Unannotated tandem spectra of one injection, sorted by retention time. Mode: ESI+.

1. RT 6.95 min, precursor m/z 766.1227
184.0716 9
378.2768 11
379.2806 15
380.2784 6
387.2896 19
388.2900 39
389.2946 26
581.5407 12
624.5420 7
625.5466 100

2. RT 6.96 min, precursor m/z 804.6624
184.0727 13
414.3086 2
415.3094 1
605.5513 2
619.5659 5
663.5662 3
746.6050 100
747.6094 2

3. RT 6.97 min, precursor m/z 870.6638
184.0725 15
685.6016 5
729.5717 1
812.6151 100
813.6099 2
870.6587 80

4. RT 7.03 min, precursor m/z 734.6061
184.0739 100
591.5399 8
592.5427 9
593.5419 81

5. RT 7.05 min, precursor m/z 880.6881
184.0734 12
762.6045 17
763.6083 4
821.6457 1
822.6364 100
823.6432 2
880.6843 31

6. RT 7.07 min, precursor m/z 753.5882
279.2683 4
364.2618 47
365.2652 33
389.3054 78
390.3090 100
512.3130 5
513.3165 9
611.5378 4
612.5441 51
735.5519 7

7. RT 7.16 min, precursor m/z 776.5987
184.0727 10
294.3143 4
307.2997 4
385.2739 100
392.2928 52
508.2839 7
591.5625 3
635.5384 31
733.5091 2
758.5429 4

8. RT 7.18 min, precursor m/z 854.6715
184.0716 14
361.2780 2
612.5477 2
655.5671 5
669.5842 3
752.5800 2
753.5612 9
794.5298 2
796.6196 100
811.6679 2

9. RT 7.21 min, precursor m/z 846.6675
184.0736 11
705.5794 1
788.6169 100
789.6166 1
846.6611 32

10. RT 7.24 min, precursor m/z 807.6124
184.0733 25
579.5291 49
579.5540 18
624.5536 15
624.5773 33
653.5741 14
666.5898 100
667.5734 21
720.5593 57
748.5616 79

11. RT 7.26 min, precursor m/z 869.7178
184.0733 14
684.6021 8
811.6683 100
812.6723 2
869.7170 20

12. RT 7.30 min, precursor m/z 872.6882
184.0730 11
731.5998 2
814.6310 100
815.6339 2

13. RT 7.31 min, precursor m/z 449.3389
59.0631 58
59.0856 2
162.9451 3
222.0189 3
264.2632 5
410.3037 2
410.8095 4
419.3141 15
419.8094 10
449.3358 100

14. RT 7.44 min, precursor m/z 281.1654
121.0273 4
122.0301 4
123.0322 4
149.0224 60
150.0260 84
151.0280 100
205.0844 3
206.0876 8
207.0883 16
281.1638 26

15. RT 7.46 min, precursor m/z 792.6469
184.0730 9
264.2694 2
378.2775 2
387.2907 6
406.3098 3
415.3226 5
607.5607 13
651.5585 11
734.5714 6
792.6458 100

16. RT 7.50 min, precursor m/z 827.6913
184.0726 14
185.0747 3
186.0756 2
642.5652 1
642.5933 1
647.5942 1
769.5907 1
785.5293 1
809.6710 2
827.6816 100

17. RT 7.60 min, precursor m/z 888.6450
184.0718 9
705.5574 2
787.6633 30
788.6672 17
829.5669 13
885.8192 1
888.6487 100

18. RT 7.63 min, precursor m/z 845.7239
184.0732 17
666.6359 1
787.6688 100
788.6699 2
845.7185 19

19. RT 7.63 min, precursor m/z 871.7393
184.0738 16
795.6738 1
813.6851 100
814.6829 4
871.7373 16

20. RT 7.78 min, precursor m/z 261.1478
98.9744 100
99.9793 33
125.0620 9
141.0041 24
159.0250 7
160.0358 17
201.0291 12
201.0916 12
220.0577 16
261.1465 15

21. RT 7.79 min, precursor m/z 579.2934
301.1410 100
579.2954 16

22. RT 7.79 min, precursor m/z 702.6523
59.0623 7
313.2706 2
339.2903 2
364.2620 1
390.2685 1
523.4678 1
561.5300 2
626.6049 3
644.6151 3
702.6482 100

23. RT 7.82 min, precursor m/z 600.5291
133.0836 15
327.2450 36
355.2846 38
383.3159 100
411.3594 28
415.2493 31
439.3823 57
495.4360 40
565.4971 19
583.4843 18

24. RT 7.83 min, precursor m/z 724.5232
361.2778 16
364.2584 15
453.3640 9
549.4802 10
583.5099 8
608.3878 7
663.4517 7
664.4590 29
689.5864 6
724.5269 100

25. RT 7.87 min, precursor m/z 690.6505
59.0635 8
301.1447 7
413.2672 36
575.4778 2
575.4982 9
575.5225 6
614.5880 4
655.5643 18
673.5341 6
690.6476 100

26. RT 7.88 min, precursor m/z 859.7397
184.0721 13
387.2936 1
388.2857 1
472.3616 1
783.6516 1
801.5871 1
801.6815 100
802.6677 1

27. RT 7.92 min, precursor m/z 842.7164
59.0624 1
184.0730 7
604.6031 2
657.5758 13
662.6415 1
766.6556 6
783.5538 1
783.5944 1
784.6650 1
842.7062 100

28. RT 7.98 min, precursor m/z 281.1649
121.0303 5
122.0311 4
123.0339 2
149.0232 49
150.0266 94
151.0279 100
205.0874 2
206.0908 7
207.0911 18
281.1631 24

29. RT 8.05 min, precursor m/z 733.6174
88.1128 100
184.0742 31
313.2744 26
314.2778 22
369.3384 15
370.3381 19
421.3288 24
592.5710 34
628.6058 85
646.6150 35

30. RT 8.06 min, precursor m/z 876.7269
184.0731 58
735.6301 10
817.6102 3
817.7039 4
818.6804 100
841.6990 3

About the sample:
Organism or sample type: Mus musculus
Material: macrophages
Genotype: RAGE knockout
Method: QTOF positive mode
Project: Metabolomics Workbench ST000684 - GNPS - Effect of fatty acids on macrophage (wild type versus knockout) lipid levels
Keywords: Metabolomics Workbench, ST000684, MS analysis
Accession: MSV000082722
